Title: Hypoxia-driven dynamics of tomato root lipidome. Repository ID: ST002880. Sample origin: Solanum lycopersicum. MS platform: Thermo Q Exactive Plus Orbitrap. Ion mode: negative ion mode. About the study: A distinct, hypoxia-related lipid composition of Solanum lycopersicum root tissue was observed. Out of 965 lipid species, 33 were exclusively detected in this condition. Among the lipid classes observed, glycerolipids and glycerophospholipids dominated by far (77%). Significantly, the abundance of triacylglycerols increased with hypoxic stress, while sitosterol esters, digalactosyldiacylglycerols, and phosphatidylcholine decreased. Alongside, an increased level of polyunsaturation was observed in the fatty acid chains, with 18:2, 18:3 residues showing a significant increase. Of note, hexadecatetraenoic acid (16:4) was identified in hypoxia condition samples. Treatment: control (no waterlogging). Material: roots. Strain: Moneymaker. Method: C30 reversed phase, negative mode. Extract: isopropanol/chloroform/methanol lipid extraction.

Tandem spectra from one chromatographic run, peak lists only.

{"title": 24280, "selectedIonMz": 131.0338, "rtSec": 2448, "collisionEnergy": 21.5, "mass_to_charge": [85.0645, 87.0438, 98.9376, 99.9244, 113.9249, 131.0339], "rel_int": [59, 183, 59, 333, 999, 69]}

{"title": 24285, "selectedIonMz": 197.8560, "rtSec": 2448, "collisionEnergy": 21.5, "mass_to_charge": [71.0482, 71.0534, 71.0571, 137.8572, 153.0923, 197.8561], "rel_int": [41, 96, 62, 26, 36, 999]}

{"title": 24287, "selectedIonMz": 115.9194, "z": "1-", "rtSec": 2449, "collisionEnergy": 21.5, "mass_to_charge": [70.4224, 99.9244, 115.9194], "rel_int": [21, 123, 999]}

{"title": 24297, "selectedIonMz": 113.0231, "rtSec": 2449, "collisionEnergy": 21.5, "mass_to_charge": [68.9943], "rel_int": [999]}

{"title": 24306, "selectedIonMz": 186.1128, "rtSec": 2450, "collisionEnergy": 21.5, "mass_to_charge": [61.9683, 125.0959, 142.8971, 158.8922, 186.1129], "rel_int": [40, 612, 101, 186, 999]}

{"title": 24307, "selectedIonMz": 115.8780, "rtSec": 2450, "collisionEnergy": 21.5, "mass_to_charge": [70.2833, 99.9244, 115.8810], "rel_int": [119, 999, 60]}

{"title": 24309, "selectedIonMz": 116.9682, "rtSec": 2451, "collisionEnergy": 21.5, "mass_to_charge": [70.8794, 99.9244, 100.9245], "rel_int": [55, 999, 137]}

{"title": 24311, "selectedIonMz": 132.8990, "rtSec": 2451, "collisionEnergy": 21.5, "mass_to_charge": [100.9322, 115.9194, 116.9195], "rel_int": [85, 999, 37]}

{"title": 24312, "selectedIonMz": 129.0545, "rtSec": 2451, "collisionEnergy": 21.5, "mass_to_charge": [70.9426, 84.9376, 84.9838, 85.0282, 88.8633, 99.9243, 101.0232, 129.0542], "rel_int": [999, 228, 949, 430, 192, 989, 263, 355]}

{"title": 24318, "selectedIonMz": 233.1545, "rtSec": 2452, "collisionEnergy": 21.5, "mass_to_charge": [188.9424, 233.1542], "rel_int": [20, 999]}

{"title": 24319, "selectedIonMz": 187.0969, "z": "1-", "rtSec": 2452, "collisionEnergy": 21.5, "mass_to_charge": [56.9988, 59.0122, 99.9244, 113.9249, 115.9204, 125.0960, 126.0990, 142.8969, 143.8981, 158.8920, 159.8931, 169.0870, 187.0970], "rel_int": [22, 25, 32, 43, 28, 497, 39, 86, 77, 157, 128, 48, 999]}

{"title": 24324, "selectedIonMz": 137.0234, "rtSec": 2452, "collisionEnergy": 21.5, "mass_to_charge": [64.0310, 86.0813, 93.0332, 99.9243, 124.8630, 137.0235], "rel_int": [122, 124, 710, 143, 127, 999]}
